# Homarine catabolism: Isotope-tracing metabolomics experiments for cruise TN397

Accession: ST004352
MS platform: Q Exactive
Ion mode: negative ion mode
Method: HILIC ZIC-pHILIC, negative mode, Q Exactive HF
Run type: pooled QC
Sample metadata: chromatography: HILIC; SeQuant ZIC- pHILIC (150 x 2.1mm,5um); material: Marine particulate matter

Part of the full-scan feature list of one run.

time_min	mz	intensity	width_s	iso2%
16.36	123.019	1.3e5	24	-
16.36	184.062	1.2e5	8	-
16.36	135.030	1.2e5	22	-
16.36	150.030	1.1e5	21	-
16.36	191.093	8.4e4	15	-
16.36	162.078	8.2e4	29	-
16.36	193.073	6.9e4	21	-
16.36	158.035	6.1e4	25	-
16.36	176.057	5.3e4	22	-
16.36	237.125	4.1e4	7	-
16.38	98.955	4.8e5	4	-
16.38	133.051	4.7e5	23	-
16.38	157.051	4.3e5	22	-
16.38	171.067	4.2e5	22	-
16.38	134.894	3.7e5	4	-
16.38	80.916	2.9e5	4	-
16.38	186.078	2.5e5	22	-
16.38	177.078	2.5e5	8	-
16.38	78.918	2.3e5	4	-
16.38	116.024	2.0e5	47	-
16.38	172.062	1.9e5	8	-
16.38	146.072	1.9e5	22	-
16.38	198.078	1.8e5	15	-
16.38	161.046	1.8e5	23	-
16.38	119.024	1.8e5	21	-
16.38	187.062	1.7e5	28	-
16.38	190.073	1.6e5	24	-
16.38	173.083	1.4e5	14	-
16.38	136.891	1.3e5	4	-
16.38	96.008	1.3e5	14	-
16.38	165.078	1.2e5	11	-
16.38	174.067	1.1e5	27	-
16.38	179.057	1.0e5	23	-
16.38	200.094	9.9e4	12	-
16.38	158.072	9.6e4	24	-
16.38	183.067	8.8e4	27	-
16.38	203.094	8.6e4	17	-
16.38	148.062	8.5e4	15	-
16.38	174.078	8.5e4	23	-
16.38	143.036	8.3e4	22	-
16.38	128.034	8.2e4	42	-
16.38	147.030	8.0e4	20	-
16.38	146.055	7.9e4	55	-
16.38	159.030	7.5e4	12	-
16.38	94.040	7.5e4	55	-
16.38	172.051	7.3e4	7	-
16.38	151.051	7.1e4	57	-
16.38	80.024	7.0e4	20	-
16.38	154.061	6.9e4	28	-
16.38	102.988	6.4e4	17	-
16.38	93.045	6.3e4	31	-
16.38	180.077	5.6e4	39	-
16.38	102.055	5.6e4	41	-
16.38	211.074	5.2e4	20	-
16.38	232.084	4.8e4	5	-
16.38	146.046	4.5e4	16	-
16.38	239.106	4.3e4	23	-
16.38	143.071	4.2e4	7	-
16.39	123.030	5.2e4	11	-
16.41	227.058	4.6e4	19	-
16.41	211.912	4.4e4	7	-
16.42	196.063	7.9e4	13	-
16.45	82.960	5.4e4	60	-
16.45	117.091	4.3e4	37	-
16.47	228.070	5.1e4	28	-
16.47	200.058	5.0e4	6	-
16.50	214.081	8.6e4	35	-
16.53	115.006	4.7e4	61	-
16.55	135.019	4.1e4	29	-
16.61	194.930	4.5e4	26	-
16.61	80.024	4.0e4	11	-
16.61	88.987	4.0e4	10	-
16.62	133.059	1.1e5	11	-
16.62	159.030	5.3e4	26	-
16.62	180.077	4.5e4	16	-
16.69	84.008	1.7e5	117	-
16.70	107.037	6.2e4	14	-
16.70	61.007	4.3e4	12	-
16.70	237.124	4.0e4	18	-
16.73	61.017	3.3e5	7	-
16.73	155.036	4.3e4	27	-
16.73	199.074	4.2e4	7	-
16.73	211.912	4.1e4	9	-
16.76	61.001	3.8e5	11	-
16.76	108.044	4.7e4	13	-
16.76	112.014	4.1e4	20	-
16.78	207.953	4.2e4	45	-
16.80	139.051	1.5e5	5	-
16.80	183.067	8.6e4	22	-
16.80	196.063	8.0e4	16	-
16.80	154.061	7.3e4	9	-
16.80	162.078	7.1e4	15	-
16.80	210.078	5.8e4	22	-
16.80	97.003	4.8e4	20	-
16.80	125.071	4.6e4	9	-
16.80	162.030	4.6e4	17	-
16.80	141.030	4.6e4	18	-
16.80	127.014	4.4e4	13	-
16.80	117.020	4.2e4	11	-
16.80	153.030	4.2e4	8	-
16.81	222.930	4.1e4	30	-
16.87	122.035	4.5e5	7	-
16.87	94.004	1.0e5	15	-
16.87	149.054	4.8e4	22	-
16.87	123.030	4.1e4	17	-
16.89	76.003	1.5e5	16	-
16.89	94.992	5.2e4	34	-
16.90	156.942	5.5e4	12	-
16.90	151.039	4.2e4	36	-
16.92	213.074	9.4e4	7	-
16.92	83.993	4.7e4	29	-
16.94	228.089	5.1e4	32	-
16.95	173.083	1.5e5	4	-
16.95	146.055	7.1e4	32	-
16.95	94.040	7.0e4	15	-
16.95	119.035	5.6e4	17	-
16.95	225.089	4.2e4	20	-
16.95	147.056	4.1e4	16	-
16.97	61.017	3.7e5	10	-
16.97	61.004	7.6e4	9	-
16.97	61.970	5.0e4	9	-
16.97	211.912	5.0e4	11	-
17.00	61.002	2.1e5	6	-
17.00	97.972	4.2e4	10	-
17.03	176.046	5.3e4	7	-
17.03	118.926	4.8e4	26	-
17.06	194.930	4.8e4	13	-
17.08	99.925	6.3e4	45	-
17.08	61.037	5.0e4	5	-
17.09	66.009	3.6e5	5	-
17.09	76.987	3.3e5	4	-
17.09	194.906	1.3e5	37	-
17.09	204.089	6.3e4	9	-
17.09	200.094	4.7e4	18	-
17.09	118.004	4.2e4	9	-
17.11	135.944	1.6e5	29	-
17.11	173.046	9.0e4	20	-
17.11	114.933	7.2e4	13	-
17.11	151.062	6.3e4	20	-
17.11	226.898	4.1e4	19	-
17.12	61.027	1.1e5	14	-
17.12	94.992	6.4e4	15	-
17.12	115.029	5.9e4	11	-
17.12	108.044	5.0e4	8	-
17.12	96.044	4.6e4	13	-
17.12	136.891	4.3e4	9	-
17.12	228.070	4.3e4	48	-
17.12	155.036	4.2e4	9	-
17.14	117.928	1.6e5	27	-
17.14	208.950	4.9e4	66	-
17.17	85.040	4.0e4	7	-
17.20	165.019	8.9e4	12	-
17.20	196.063	5.9e4	7	-
17.20	225.089	5.1e4	14	-
17.20	159.030	4.8e4	9	-
17.20	199.170	4.4e4	7	-
17.20	93.028	4.1e4	6	-
17.23	209.009	2.7e5	11	-
17.23	103.039	5.6e4	30	-
17.25	122.035	3.1e5	4	-
17.25	90.009	2.6e5	12	-
17.25	93.020	5.1e4	8	-
17.25	183.067	4.6e4	8	-
17.26	61.005	5.6e4	20	-
17.26	107.049	4.5e4	12	-
17.29	213.074	8.2e4	10	-
17.29	143.071	4.3e4	8	-
17.31	61.027	7.1e4	9	-
17.31	214.081	6.9e4	19	-
17.31	127.039	4.2e4	7	-
17.32	76.987	4.3e5	5	-
17.39	121.059	4.4e4	9	-
17.40	61.036	1.1e5	55	-
17.42	61.027	5.2e4	7	-
17.43	66.009	4.3e5	20	-
17.43	76.987	3.1e5	4	-
17.43	97.040	3.1e5	36	-
17.43	186.078	1.9e5	11	-
17.43	84.019	1.5e5	15	-
17.43	134.072	1.3e5	18	-
17.43	79.029	7.2e4	24	-
17.43	151.062	6.3e4	28	-
17.43	141.030	4.9e4	11	-
17.45	147.030	6.6e4	24	-
17.46	117.928	1.7e5	13	-
17.46	194.906	1.5e5	15	-
17.48	163.062	4.5e5	19	-
17.48	121.051	4.2e5	18	-
17.48	118.040	4.1e5	20	-
17.48	93.008	4.0e5	8	-
17.48	133.051	3.6e5	18	-
17.48	157.051	3.3e5	10	-
17.48	159.067	3.1e5	18	-
17.48	171.067	3.1e5	19	-
17.48	134.894	2.1e5	9	-
17.48	89.013	1.9e5	11	-
17.48	189.078	1.8e5	19	-
17.48	187.062	1.6e5	16	-
17.48	172.062	1.5e5	9	-
17.48	146.072	1.5e5	18	-
17.48	173.083	1.5e5	18	-
17.48	173.046	1.3e5	19	-
17.48	120.019	1.2e5	20	-
17.48	166.062	1.2e5	17	-
17.48	61.027	1.2e5	12	-
17.48	96.008	1.1e5	23	-
17.48	184.062	1.1e5	18	-
17.48	136.891	9.6e4	6	-
17.48	117.020	8.3e4	8	-
17.48	162.078	8.2e4	18	-
17.48	174.078	7.5e4	17	-
17.48	191.057	7.4e4	8	-
17.48	142.040	7.4e4	7	-
17.48	196.063	7.1e4	15	-
17.48	115.029	7.0e4	8	-
17.48	155.036	7.0e4	6	-
17.48	176.057	6.8e4	18	-
17.48	68.024	6.4e4	15	-
17.48	99.925	5.9e4	14	-
17.48	143.036	5.9e4	18	-
17.48	193.073	5.7e4	14	-
17.48	119.035	5.6e4	10	-
17.48	93.028	5.5e4	10	-
17.48	137.054	5.1e4	19	-
17.48	149.054	5.0e4	7	-
17.48	85.003	4.8e4	12	-
17.48	169.051	4.8e4	8	-
17.48	158.035	4.7e4	25	-
17.48	165.041	4.7e4	20	-
17.48	149.035	4.2e4	7	-
17.48	80.024	4.1e4	13	-
17.49	225.089	5.1e4	14	-
17.49	143.071	4.6e4	10	-
17.49	148.062	4.3e4	8	-
17.52	61.018	3.9e5	7	-
17.52	136.939	1.0e5	9	-
17.52	85.040	5.0e4	28	-
17.54	211.912	4.6e4	17	-
17.56	214.080	1.0e5	21	-
17.56	61.037	7.2e4	20	-
17.57	122.035	3.4e5	4	-
17.57	222.930	5.3e4	30	-
17.57	88.039	4.0e4	17	-
17.59	210.078	6.0e4	20	-
17.60	213.074	1.1e5	5	-
17.62	175.062	2.8e5	20	-
17.62	147.067	2.6e5	18	-
17.62	162.067	2.3e5	28	-
17.62	149.046	2.0e5	6	-
17.62	119.024	1.6e5	8	-
17.62	146.035	1.5e5	24	-
17.62	135.030	1.1e5	8	-
17.62	183.067	8.8e4	5	-
17.62	179.057	7.1e4	22	-
17.62	201.078	7.0e4	19	-
17.62	126.030	6.3e4	19	-
17.62	228.089	5.7e4	18	-
17.62	204.089	5.6e4	15	-
17.62	200.094	5.4e4	25	-
17.63	119.061	8.1e4	8	-
17.63	150.030	7.4e4	13	-
17.63	158.072	5.3e4	40	-
17.63	176.082	4.1e4	14	-
17.65	61.017	3.8e5	4	-
17.66	133.040	1.1e5	6	-
17.66	82.960	5.1e4	66	-
17.66	117.045	4.8e4	6	-
17.66	155.036	4.2e4	8	-
17.68	112.936	2.3e5	14	-
17.69	207.953	4.3e4	25	-
17.73	214.081	9.5e4	20	-
17.74	205.160	7.2e4	24	-
17.74	112.985	4.4e4	35	-
17.76	61.998	9.5e4	41	-
17.77	188.954	4.1e4	25	-
17.85	61.001	3.2e5	7	-
17.87	134.981	1.7e5	147	-
17.87	125.035	1.6e5	9	-
17.87	94.004	8.8e4	6	-
17.87	184.062	8.0e4	6	-
17.87	160.062	7.5e4	7	-
17.87	115.014	6.1e4	19	-
17.87	176.083	4.3e4	5	-
17.88	66.009	3.6e5	8	-
17.88	61.027	9.7e4	8	-
17.88	179.057	5.6e4	7	-
17.88	94.040	4.7e4	6	-
17.88	126.030	4.1e4	12	-
17.90	154.062	4.1e4	5	-
17.90	85.040	4.1e4	7	-
17.91	222.930	4.5e4	33	-
17.93	122.035	4.2e5	15	-
17.93	119.024	1.8e5	4	-
17.93	189.078	1.6e5	6	-
17.93	149.046	1.5e5	6	-
17.93	198.078	9.7e4	14	-
17.93	156.056	6.1e4	14	-
17.93	183.067	6.1e4	7	-
17.93	61.043	5.6e4	26	-
17.93	225.089	4.7e4	5	-
17.93	97.003	4.0e4	10	-
17.94	186.078	1.6e5	8	-
17.94	165.041	4.1e4	17	-
17.94	135.019	4.1e4	7	-
17.96	61.115	2.2e5	18	-
17.96	213.074	9.9e4	12	-
17.97	61.037	5.6e4	20	-
17.99	143.071	5.0e4	11	-
18.00	204.089	4.4e4	20	-
18.04	61.001	3.8e5	16	-
18.04	118.040	2.4e5	8	-
18.05	159.067	2.1e5	8	-
18.05	144.056	1.1e5	8	-
18.05	108.039	6.8e4	7	-
18.05	148.062	4.3e4	5	-
18.07	112.014	4.8e4	45	-
18.07	68.024	4.6e4	16	-
18.07	115.029	4.0e4	22	-
18.08	172.007	4.4e4	6	-
18.10	207.953	4.6e4	21	-
18.10	211.912	4.2e4	14	-
18.13	61.036	9.5e4	14	-
18.14	102.988	4.4e4	79	-
18.16	131.036	4.7e5	6	-
18.16	90.009	3.9e5	7	-
18.16	118.040	3.9e5	4	-
18.16	107.043	3.3e5	14	-
18.16	157.051	3.2e5	6	-
18.16	171.067	2.5e5	6	-
18.16	76.987	2.5e5	9	-
18.16	149.046	2.2e5	6	-
18.16	116.024	1.9e5	5	-
18.16	186.078	1.8e5	6	-
18.16	76.003	1.5e5	11	-
18.16	119.024	1.5e5	6	-
18.16	172.062	1.4e5	25	-
18.16	135.056	1.2e5	16	-
18.16	132.019	8.6e4	12	-
18.16	150.030	8.3e4	9	-
18.16	174.078	7.7e4	6	-
18.16	79.029	7.3e4	10	-
18.16	154.061	6.4e4	10	-
18.16	191.057	6.2e4	11	-
18.16	137.046	6.0e4	12	-
18.16	158.047	6.0e4	7	-
18.16	193.073	5.9e4	33	-
18.16	162.078	5.7e4	7	-
18.16	151.062	5.5e4	24	-
18.16	126.030	5.0e4	11	-
18.16	176.046	4.0e4	10	-
18.18	130.040	3.5e5	6	-
18.18	184.062	6.3e4	5	-
18.18	185.083	5.6e4	17	-
18.19	208.950	5.7e4	21	-
18.24	93.000	6.1e4	78	-
18.28	135.944	2.5e5	117	-
18.28	140.965	1.0e5	355	-
18.30	214.081	8.7e4	28	-
18.32	61.998	9.4e4	13	-
18.33	120.056	4.6e5	7	-
18.33	131.036	4.4e5	5	-
18.33	134.035	3.9e5	8	-
18.33	163.062	3.9e5	6	-
18.33	118.040	3.5e5	7	-
18.33	133.051	3.5e5	5	-
18.33	90.009	3.4e5	5	-
18.33	93.008	3.4e5	5	-
18.33	130.040	3.4e5	6	-
18.33	159.067	2.8e5	5	-
18.33	108.019	2.6e5	6	-
18.33	171.067	2.4e5	5	-
18.33	162.067	2.0e5	5	-
18.33	175.062	1.9e5	6	-
18.33	147.067	1.8e5	6	-
18.33	137.035	1.6e5	7	-
18.33	144.056	1.5e5	5	-
18.33	187.062	1.3e5	7	-
18.33	119.024	1.3e5	7	-
18.33	146.072	1.2e5	7	-
18.33	202.073	1.2e5	4	-
18.33	108.056	1.0e5	11	-
18.33	190.073	9.3e4	5	-
18.33	174.067	8.6e4	7	-
18.33	142.040	6.8e4	7	-
18.33	188.058	5.7e4	10	-
18.33	147.030	5.7e4	25	-
18.33	61.037	5.1e4	6	-
18.33	201.078	5.0e4	8	-
18.33	143.036	4.9e4	8	-
18.33	179.057	4.5e4	14	-
18.33	85.040	4.1e4	7	-
18.35	107.024	3.2e5	5	-
18.35	121.051	3.1e5	5	-
18.35	97.040	2.8e5	30	-
18.35	149.046	1.6e5	5	-
18.35	186.078	1.6e5	5	-
18.35	111.019	1.5e5	10	-
18.35	177.078	1.5e5	5	-
18.35	161.046	1.2e5	5	-
18.35	160.051	1.1e5	6	-
